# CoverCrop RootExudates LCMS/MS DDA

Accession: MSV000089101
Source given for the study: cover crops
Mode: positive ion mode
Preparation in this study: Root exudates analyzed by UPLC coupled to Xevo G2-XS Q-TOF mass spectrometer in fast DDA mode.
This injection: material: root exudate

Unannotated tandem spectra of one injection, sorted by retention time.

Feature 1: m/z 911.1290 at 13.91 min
mz[117.062]=73;
mz[159.135]=87;
mz[203.777]=105;
mz[226.966]=63;
mz[329.042]=66;
mz[434.032]=63;
mz[440.217]=63;
mz[727.446]=66;
mz[878.542]=73;
mz[893.867]=80;
mz[911.124]=1000

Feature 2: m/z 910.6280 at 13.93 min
mz[189.167]=281;
mz[254.261]=391;
mz[308.102]=438;
mz[447.281]=375;
mz[535.335]=1000;
mz[603.426]=625;
mz[674.498]=281;
mz[732.423]=281;
mz[763.270]=734;
mz[829.416]=781;
mz[849.643]=328

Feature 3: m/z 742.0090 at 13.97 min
mz[74.101]=84;
mz[86.105]=46;
mz[101.094]=71;
mz[175.129]=56;
mz[192.179]=76;
mz[213.058]=56;
mz[215.140]=46;
mz[255.175]=91;
mz[355.302]=71;
mz[363.203]=53;
mz[380.258]=99;
mz[451.310]=61;
mz[482.357]=48;
mz[521.472]=66;
mz[551.524]=51;
mz[599.545]=58;
mz[696.201]=46;
mz[742.009]=1000

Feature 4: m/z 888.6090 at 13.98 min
mz[100.112]=83;
mz[257.097]=79;
mz[327.271]=259;
mz[349.208]=79;
mz[516.247]=83;
mz[696.020]=162;
mz[773.495]=92;
mz[824.871]=79;
mz[873.962]=123;
mz[888.601]=1000

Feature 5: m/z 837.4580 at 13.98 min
mz[99.079]=404;
mz[142.132]=772;
mz[170.067]=509;
mz[173.079]=316;
mz[207.123]=368;
mz[291.220]=1000;
mz[445.154]=737;
mz[524.338]=491;
mz[537.418]=439;
mz[634.371]=404;
mz[751.505]=474;
mz[752.848]=351;
mz[763.575]=351;
mz[793.510]=474;
mz[796.448]=368;
mz[819.505]=421

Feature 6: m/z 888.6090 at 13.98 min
mz[407.260]=46;
mz[417.166]=33;
mz[427.385]=33;
mz[466.175]=35;
mz[600.335]=33;
mz[655.388]=37;
mz[672.529]=35;
mz[678.446]=33;
mz[712.974]=33;
mz[713.685]=33;
mz[713.988]=41;
mz[714.688]=41;
mz[715.509]=37;
mz[838.061]=39;
mz[888.607]=1000

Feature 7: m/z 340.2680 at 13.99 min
mz[254.096]=967;
mz[256.205]=667;
mz[268.120]=700;
mz[283.136]=833;
mz[295.185]=1000;
mz[301.072]=600;
mz[311.177]=833

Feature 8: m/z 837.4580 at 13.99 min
mz[95.089]=41;
mz[247.190]=81;
mz[422.211]=50;
mz[432.144]=35;
mz[435.716]=54;
mz[438.304]=35;
mz[446.161]=58;
mz[463.145]=54;
mz[463.271]=35;
mz[533.486]=39;
mz[575.329]=50;
mz[581.146]=81;
mz[671.398]=35;
mz[774.723]=39;
mz[787.598]=37;
mz[807.510]=43;
mz[809.566]=39;
mz[837.464]=1000

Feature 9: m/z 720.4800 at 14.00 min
mz[113.136]=467;
mz[191.185]=822;
mz[243.165]=1000;
mz[322.254]=467;
mz[347.198]=844;
mz[355.151]=444;
mz[377.267]=555;
mz[383.219]=489;
mz[384.347]=778;
mz[397.257]=467;
mz[397.275]=400;
mz[428.381]=555;
mz[465.318]=555;
mz[538.470]=467;
mz[571.432]=667;
mz[602.312]=400;
mz[632.421]=400;
mz[686.515]=733;
mz[696.983]=533

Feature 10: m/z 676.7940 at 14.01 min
mz[83.051]=619;
mz[175.135]=452;
mz[228.809]=428;
mz[247.825]=452;
mz[281.052]=1000;
mz[359.220]=643;
mz[420.253]=428;
mz[432.264]=571;
mz[469.328]=476;
mz[483.327]=571;
mz[512.333]=500;
mz[538.435]=833;
mz[634.122]=452;
mz[647.358]=428

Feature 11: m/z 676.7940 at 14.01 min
mz[120.085]=1000;
mz[151.083]=476;
mz[153.078]=571;
mz[157.106]=428;
mz[158.095]=619;
mz[177.166]=452;
mz[255.157]=452;
mz[267.127]=762;
mz[320.311]=619;
mz[368.222]=452;
mz[409.271]=643;
mz[411.036]=571;
mz[454.779]=619;
mz[459.812]=810;
mz[512.328]=500;
mz[524.342]=667;
mz[532.842]=476;
mz[552.395]=428;
mz[553.489]=500;
mz[556.284]=595;
mz[560.379]=548;
mz[587.562]=476

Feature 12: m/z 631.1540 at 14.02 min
mz[117.087]=200;
mz[162.005]=200;
mz[173.136]=422;
mz[175.134]=200;
mz[209.119]=311;
mz[219.157]=333;
mz[285.206]=233;
mz[319.227]=544;
mz[322.212]=600;
mz[375.131]=200;
mz[423.218]=311;
mz[430.095]=211;
mz[435.309]=1000;
mz[446.282]=278;
mz[475.327]=222;
mz[495.308]=256;
mz[545.401]=233;
mz[547.497]=222;
mz[548.862]=200;
mz[549.377]=422;
mz[604.340]=211;
mz[613.468]=211

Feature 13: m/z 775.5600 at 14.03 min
mz[104.111]=124;
mz[236.183]=49;
mz[281.049]=47;
mz[308.113]=49;
mz[323.230]=54;
mz[383.242]=42;
mz[415.039]=44;
mz[466.272]=61;
mz[468.325]=51;
mz[504.296]=44;
mz[601.527]=49;
mz[669.465]=110;
mz[734.357]=191;
mz[775.562]=1000

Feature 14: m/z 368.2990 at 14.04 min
mz[95.086]=677;
mz[134.098]=618;
mz[149.134]=618;
mz[153.055]=706;
mz[195.129]=588;
mz[225.127]=1000;
mz[269.127]=824;
mz[305.169]=588;
mz[326.236]=529;
mz[328.978]=677;
mz[352.226]=588

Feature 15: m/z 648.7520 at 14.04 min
mz[251.190]=91;
mz[257.224]=100;
mz[269.248]=78;
mz[279.088]=87;
mz[291.212]=87;
mz[433.185]=148;
mz[445.796]=117;
mz[449.319]=152;
mz[495.560]=100;
mz[500.094]=78;
mz[517.445]=139;
mz[527.840]=122;
mz[563.383]=83;
mz[566.937]=100;
mz[567.388]=196;
mz[591.447]=100;
mz[607.281]=91;
mz[619.401]=96;
mz[630.589]=200;
mz[631.031]=91;
mz[648.757]=1000

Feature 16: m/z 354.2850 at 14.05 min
mz[93.071]=744;
mz[95.088]=539;
mz[97.107]=667;
mz[98.105]=539;
mz[103.074]=975;
mz[103.080]=487;
mz[121.068]=513;
mz[123.124]=462;
mz[179.084]=462;
mz[183.069]=513;
mz[185.069]=462;
mz[201.083]=513;
mz[207.101]=1000;
mz[212.120]=462;
mz[270.115]=513;
mz[297.215]=564;
mz[354.285]=590

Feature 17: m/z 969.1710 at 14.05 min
mz[173.121]=46;
mz[243.181]=36;
mz[431.065]=30;
mz[529.684]=30;
mz[650.226]=38;
mz[671.454]=27;
mz[715.484]=56;
mz[906.696]=33;
mz[969.172]=1000

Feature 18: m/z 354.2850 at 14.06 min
mz[103.057]=1000;
mz[103.072]=426;
mz[104.076]=383;
mz[109.025]=404;
mz[109.103]=383;
mz[127.070]=468;
mz[167.893]=681;
mz[173.075]=447;
mz[182.083]=489;
mz[210.124]=553;
mz[237.100]=468;
mz[249.151]=659;
mz[266.994]=553;
mz[299.047]=404;
mz[313.208]=404;
mz[318.174]=617;
mz[325.186]=447

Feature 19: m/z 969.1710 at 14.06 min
mz[117.088]=51;
mz[389.201]=46;
mz[598.570]=187;
mz[617.778]=77;
mz[684.269]=49;
mz[807.509]=69;
mz[884.616]=61;
mz[911.837]=92;
mz[966.023]=56;
mz[969.163]=1000

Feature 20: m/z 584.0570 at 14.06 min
mz[133.091]=1000;
mz[261.055]=284;
mz[265.159]=395;
mz[292.119]=347;
mz[306.319]=316;
mz[352.251]=332;
mz[357.193]=442;
mz[369.121]=300;
mz[371.221]=284;
mz[371.251]=521;
mz[385.104]=363;
mz[460.299]=284;
mz[486.482]=947;
mz[506.475]=316;
mz[509.858]=647;
mz[544.442]=474;
mz[567.161]=426

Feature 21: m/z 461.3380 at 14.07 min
mz[71.083]=31;
mz[85.102]=32;
mz[107.088]=35;
mz[149.025]=1000;
mz[150.027]=164;
mz[205.157]=47;
mz[421.263]=33;
mz[421.343]=60;
mz[421.365]=32;
mz[461.340]=65

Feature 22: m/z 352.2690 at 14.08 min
mz[116.050]=197;
mz[117.065]=177;
mz[137.103]=641;
mz[149.135]=493;
mz[193.085]=177;
mz[279.092]=1000;
mz[279.101]=321;
mz[324.101]=394;
mz[327.691]=217;
mz[334.053]=296

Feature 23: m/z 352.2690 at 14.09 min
mz[151.076]=323;
mz[184.946]=306;
mz[187.146]=355;
mz[202.046]=306;
mz[205.133]=403;
mz[209.119]=516;
mz[224.134]=323;
mz[238.154]=290;
mz[279.090]=1000;
mz[293.100]=290;
mz[295.143]=355;
mz[307.070]=420;
mz[308.244]=484;
mz[346.290]=306

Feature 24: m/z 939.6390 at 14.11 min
mz[113.132]=50;
mz[165.141]=112;
mz[165.165]=37;
mz[273.185]=87;
mz[549.148]=48;
mz[603.397]=43;
mz[725.656]=50;
mz[755.582]=37;
mz[847.361]=41;
mz[921.706]=68;
mz[939.643]=1000

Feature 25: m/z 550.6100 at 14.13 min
mz[89.060]=522;
mz[233.161]=457;
mz[280.266]=782;
mz[283.195]=1000;
mz[298.346]=457;
mz[381.115]=391;
mz[383.146]=391;
mz[447.109]=696;
mz[451.250]=413;
mz[473.329]=435;
mz[516.305]=543

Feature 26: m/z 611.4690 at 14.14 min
mz[85.062]=834;
mz[222.090]=933;
mz[223.086]=667;
mz[282.040]=600;
mz[350.143]=700;
mz[486.385]=667;
mz[527.423]=834;
mz[530.429]=867;
mz[530.858]=633;
mz[531.413]=1000;
mz[536.318]=734;
mz[541.487]=700;
mz[561.357]=800;
mz[581.108]=700

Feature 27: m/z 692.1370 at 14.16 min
mz[117.097]=89;
mz[291.141]=57;
mz[345.280]=65;
mz[392.124]=65;
mz[466.459]=49;
mz[502.113]=65;
mz[610.950]=54;
mz[648.308]=59;
mz[662.246]=57;
mz[665.445]=49;
mz[673.119]=89;
mz[692.142]=1000

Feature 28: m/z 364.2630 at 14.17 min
mz[89.059]=625;
mz[133.062]=563;
mz[228.172]=750;
mz[249.151]=1000;
mz[324.996]=563;
mz[350.138]=657

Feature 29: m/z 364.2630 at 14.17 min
mz[112.111]=818;
mz[149.060]=909;
mz[160.081]=863;
mz[202.174]=909;
mz[221.044]=909;
mz[305.189]=863;
mz[324.982]=955;
mz[327.283]=909;
mz[328.285]=1000;
mz[349.184]=909

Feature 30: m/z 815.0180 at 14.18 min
mz[208.038]=76;
mz[221.084]=118;
mz[222.085]=118;
mz[281.051]=255;
mz[341.023]=82;
mz[355.077]=1000;
mz[356.070]=224;
mz[363.286]=133;
mz[416.025]=61;
mz[420.341]=58;
mz[429.095]=282;
mz[430.093]=61;
mz[489.067]=82;
mz[545.367]=61;
mz[577.131]=118;
mz[581.594]=85;
mz[629.698]=94;
mz[636.587]=64;
mz[739.528]=146;
mz[769.478]=64;
mz[769.507]=106;
mz[787.225]=249

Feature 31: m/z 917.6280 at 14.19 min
mz[454.264]=56;
mz[490.570]=75;
mz[728.423]=61;
mz[745.456]=203;
mz[776.930]=50;
mz[780.025]=53;
mz[861.962]=53;
mz[867.092]=56;
mz[899.654]=72;
mz[917.624]=1000

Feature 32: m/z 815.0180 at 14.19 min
mz[157.124]=112;
mz[173.050]=90;
mz[221.088]=89;
mz[221.097]=161;
mz[233.133]=97;
mz[281.065]=239;
mz[282.058]=149;
mz[341.020]=172;
mz[341.041]=157;
mz[355.069]=1000;
mz[355.081]=448;
mz[356.052]=90;
mz[356.063]=106;
mz[356.084]=146;
mz[429.085]=97;
mz[503.106]=90;
mz[532.376]=93;
mz[571.042]=78;
mz[733.002]=78;
mz[741.586]=78;
mz[780.640]=246;
mz[801.308]=78

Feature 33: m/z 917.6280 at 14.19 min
mz[459.906]=65;
mz[523.163]=75;
mz[686.468]=85;
mz[809.306]=105;
mz[854.669]=59;
mz[857.227]=59;
mz[859.228]=121;
mz[859.263]=85;
mz[860.212]=65;
mz[876.996]=98;
mz[881.042]=62;
mz[909.615]=72;
mz[917.621]=1000

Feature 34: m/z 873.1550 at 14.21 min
mz[85.060]=695;
mz[355.079]=907;
mz[440.433]=877;
mz[575.499]=544;
mz[594.294]=544;
mz[658.514]=544;
mz[829.480]=544;
mz[831.705]=907;
mz[844.574]=725;
mz[845.429]=635;
mz[851.582]=544;
mz[873.156]=1000

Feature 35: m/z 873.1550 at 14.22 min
mz[98.110]=322;
mz[122.149]=322;
mz[186.131]=532;
mz[393.072]=290;
mz[547.531]=1000;
mz[643.394]=564;
mz[702.589]=290;
mz[704.316]=532;
mz[815.656]=290;
mz[870.302]=339

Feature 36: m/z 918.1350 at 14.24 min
mz[343.905]=150;
mz[382.013]=143;
mz[419.157]=129;
mz[564.028]=143;
mz[723.676]=150;
mz[783.511]=150;
mz[831.973]=708;
mz[838.219]=293;
mz[871.932]=150;
mz[872.742]=200;
mz[872.841]=129;
mz[918.144]=1000

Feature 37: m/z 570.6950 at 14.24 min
mz[104.112]=520;
mz[122.101]=900;
mz[133.083]=422;
mz[133.089]=719;
mz[344.331]=520;
mz[371.223]=520;
mz[371.249]=400;
mz[406.453]=400;
mz[418.369]=480;
mz[422.968]=440;
mz[427.322]=440;
mz[433.414]=540;
mz[437.192]=1000;
mz[448.356]=560;
mz[506.237]=620;
mz[508.260]=660;
mz[531.070]=380;
mz[533.026]=400;
mz[559.892]=380;
mz[560.017]=380;
mz[565.627]=980;
mz[566.865]=420

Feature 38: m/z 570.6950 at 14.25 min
mz[105.074]=524;
mz[133.094]=1000;
mz[154.101]=698;
mz[177.116]=286;
mz[191.175]=302;
mz[239.150]=381;
mz[292.164]=302;
mz[321.352]=286;
mz[323.196]=318;
mz[371.221]=286;
mz[395.041]=302;
mz[426.428]=302;
mz[449.151]=286;
mz[463.051]=286;
mz[514.320]=778;
mz[536.520]=302;
mz[540.726]=381;
mz[553.535]=333;
mz[560.373]=318

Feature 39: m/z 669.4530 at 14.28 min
mz[145.105]=38;
mz[195.097]=34;
mz[267.176]=62;
mz[282.075]=38;
mz[307.218]=43;
mz[341.019]=51;
mz[343.008]=49;
mz[401.003]=34;
mz[431.100]=138;
mz[440.334]=36;
mz[447.286]=74;
mz[466.274]=34;
mz[482.387]=38;
mz[484.827]=47;
mz[583.386]=59;
mz[590.377]=34;
mz[608.198]=34;
mz[622.430]=62;
mz[669.455]=1000

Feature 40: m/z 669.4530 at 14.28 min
mz[115.075]=79;
mz[117.090]=83;
mz[133.085]=138;
mz[197.095]=95;
mz[214.141]=71;
mz[233.174]=91;
mz[355.085]=95;
mz[470.355]=75;
mz[487.340]=214;
mz[549.160]=95;
mz[589.271]=95;
mz[669.447]=1000

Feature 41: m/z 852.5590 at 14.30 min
mz[195.068]=50;
mz[291.223]=39;
mz[374.099]=37;
mz[387.152]=67;
mz[430.090]=46;
mz[447.131]=82;
mz[772.608]=46;
mz[812.963]=48;
mz[816.587]=43;
mz[852.570]=1000

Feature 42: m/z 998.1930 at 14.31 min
mz[337.246]=38;
mz[355.071]=65;
mz[482.836]=63;
mz[546.367]=44;
mz[620.378]=38;
mz[832.930]=52;
mz[865.939]=38;
mz[928.761]=46;
mz[954.038]=42;
mz[998.187]=1000

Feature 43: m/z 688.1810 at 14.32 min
mz[221.084]=340;
mz[223.088]=206;
mz[283.050]=191;
mz[284.061]=311;
mz[300.105]=344;
mz[327.264]=393;
mz[341.024]=385;
mz[342.024]=364;
mz[343.015]=391;
mz[344.017]=196;
mz[345.017]=316;
mz[355.070]=664;
mz[357.067]=206;
mz[430.095]=278;
mz[431.069]=187;
mz[431.079]=410;
mz[431.103]=911;
mz[432.086]=1000;
mz[433.076]=191;
mz[433.100]=191;
mz[493.049]=215;
mz[497.456]=268

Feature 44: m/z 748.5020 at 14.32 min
mz[175.128]=29;
mz[266.190]=29;
mz[383.324]=28;
mz[502.733]=31;
mz[504.305]=31;
mz[543.087]=26;
mz[561.364]=28;
mz[577.375]=26;
mz[583.370]=29;
mz[677.501]=76;
mz[686.236]=32;
mz[699.985]=26;
mz[721.464]=26;
mz[731.516]=57;
mz[734.503]=35;
mz[748.509]=1000

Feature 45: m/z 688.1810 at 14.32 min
mz[73.046]=158;
mz[207.032]=155;
mz[211.042]=140;
mz[221.096]=109;
mz[222.092]=196;
mz[223.080]=94;
mz[282.067]=180;
mz[321.190]=204;
mz[341.021]=294;
mz[341.039]=109;
mz[343.017]=143;
mz[344.039]=94;
mz[356.094]=125;
mz[357.079]=166;
mz[430.090]=226;
mz[431.080]=646;
mz[431.097]=927;
mz[432.089]=400;
mz[433.091]=1000;
mz[493.044]=132;
mz[503.300]=158;
mz[661.423]=98

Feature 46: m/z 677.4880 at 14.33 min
mz[169.043]=79;
mz[233.151]=67;
mz[337.890]=46;
mz[341.185]=46;
mz[396.381]=46;
mz[401.230]=164;
mz[423.077]=56;
mz[573.410]=51;
mz[576.324]=46;
mz[636.781]=82;
mz[677.496]=1000

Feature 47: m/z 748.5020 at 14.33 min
mz[229.228]=57;
mz[277.077]=96;
mz[345.163]=52;
mz[355.075]=52;
mz[425.340]=73;
mz[446.781]=52;
mz[492.479]=89;
mz[513.306]=55;
mz[524.386]=52;
mz[591.334]=50;
mz[592.533]=60;
mz[598.042]=65;
mz[629.484]=70;
mz[640.331]=94;
mz[708.947]=50;
mz[713.505]=63;
mz[717.328]=60;
mz[731.570]=47;
mz[748.507]=1000

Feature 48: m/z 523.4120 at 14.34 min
mz[81.068]=500;
mz[110.059]=690;
mz[147.073]=1000;
mz[197.180]=476;
mz[215.112]=595;
mz[287.868]=571;
mz[340.780]=452;
mz[441.805]=619;
mz[449.276]=690;
mz[487.242]=643;
mz[521.203]=476

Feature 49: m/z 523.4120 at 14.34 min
mz[267.280]=514;
mz[280.149]=514;
mz[299.312]=514;
mz[312.118]=514;
mz[318.259]=514;
mz[347.037]=1000;
mz[397.816]=800;
mz[441.297]=543;
mz[443.330]=514;
mz[465.417]=686;
mz[506.314]=743

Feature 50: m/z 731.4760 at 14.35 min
mz[117.093]=145;
mz[133.081]=225;
mz[160.073]=169;
mz[240.175]=145;
mz[440.388]=193;
mz[505.314]=161;
mz[576.824]=266;
mz[597.320]=161;
mz[621.397]=145;
mz[668.641]=217;
mz[731.468]=1000

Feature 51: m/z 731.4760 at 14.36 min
mz[133.088]=54;
mz[195.003]=56;
mz[212.160]=59;
mz[241.793]=64;
mz[247.110]=51;
mz[266.177]=59;
mz[275.211]=59;
mz[319.128]=48;
mz[426.257]=67;
mz[430.163]=51;
mz[446.170]=48;
mz[577.205]=105;
mz[600.911]=67;
mz[663.472]=54;
mz[668.498]=56;
mz[687.489]=54;
mz[692.259]=70;
mz[731.480]=1000

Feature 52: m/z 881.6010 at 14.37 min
mz[59.049]=328;
mz[115.084]=1000;
mz[137.093]=343;
mz[270.707]=761;
mz[450.402]=343;
mz[481.359]=567;
mz[621.182]=433;
mz[707.331]=313;
mz[801.603]=269;
mz[816.642]=328;
mz[839.566]=284;
mz[850.448]=343;
mz[855.511]=343;
mz[866.164]=269

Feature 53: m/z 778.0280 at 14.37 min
mz[133.094]=71;
mz[288.028]=73;
mz[315.173]=84;
mz[359.768]=60;
mz[369.128]=92;
mz[446.791]=54;
mz[467.796]=79;
mz[486.914]=49;
mz[522.410]=57;
mz[526.345]=76;
mz[548.676]=49;
mz[591.475]=49;
mz[655.689]=73;
mz[690.379]=92;
mz[704.557]=62;
mz[709.485]=76;
mz[713.107]=54;
mz[731.447]=57;
mz[736.974]=54;
mz[749.023]=54;
mz[750.505]=52;
mz[778.028]=1000

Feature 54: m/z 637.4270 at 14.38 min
mz[171.116]=273;
mz[179.114]=318;
mz[244.172]=303;
mz[397.244]=288;
mz[575.463]=364;
mz[609.376]=348;
mz[610.386]=288;
mz[637.419]=1000

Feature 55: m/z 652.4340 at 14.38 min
mz[85.104]=299;
mz[175.135]=537;
mz[313.210]=1000;
mz[335.247]=582;
mz[350.214]=299;
mz[374.243]=478;
mz[542.363]=716;
mz[581.204]=373;
mz[591.213]=299;
mz[608.411]=313;
mz[619.733]=433;
mz[624.347]=328;
mz[633.424]=328;
mz[635.607]=284

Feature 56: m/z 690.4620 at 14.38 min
mz[117.086]=317;
mz[131.106]=349;
mz[168.062]=397;
mz[192.173]=286;
mz[258.258]=667;
mz[287.073]=317;
mz[443.395]=365;
mz[503.315]=317;
mz[522.229]=1000;
mz[544.903]=333;
mz[641.426]=476;
mz[642.365]=968;
mz[662.406]=349;
mz[676.438]=317;
mz[690.472]=333

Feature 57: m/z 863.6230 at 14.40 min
mz[81.029]=59;
mz[102.090]=46;
mz[133.091]=57;
mz[157.103]=62;
mz[265.167]=118;
mz[273.184]=108;
mz[349.177]=54;
mz[526.236]=46;
mz[530.023]=57;
mz[551.408]=67;
mz[619.884]=75;
mz[621.448]=72;
mz[663.481]=51;
mz[796.545]=46;
mz[863.630]=1000

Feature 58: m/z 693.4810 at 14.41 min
mz[115.114]=179;
mz[173.148]=136;
mz[173.158]=200;
mz[264.976]=164;
mz[327.197]=143;
mz[327.241]=150;
mz[327.255]=343;
mz[328.261]=257;
mz[415.209]=264;
mz[458.677]=143;
mz[461.118]=200;
mz[466.360]=157;
mz[527.399]=386;
mz[527.421]=186;
mz[549.347]=129;
mz[549.391]=1000;
mz[573.881]=357;
mz[604.365]=171;
mz[629.324]=179;
mz[640.634]=150;
mz[672.219]=407;
mz[679.177]=164

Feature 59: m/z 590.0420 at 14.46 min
mz[85.103]=500;
mz[251.888]=450;
mz[343.749]=550;
mz[362.138]=475;
mz[434.978]=450;
mz[458.405]=450;
mz[472.290]=450;
mz[475.019]=1000;
mz[514.325]=475;
mz[561.364]=525;
mz[572.460]=450;
mz[582.750]=625

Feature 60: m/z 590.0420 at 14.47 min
mz[125.134]=916;
mz[195.136]=666;
mz[414.432]=1000;
mz[466.303]=861;
mz[477.163]=611;
mz[481.454]=861;
mz[577.128]=777
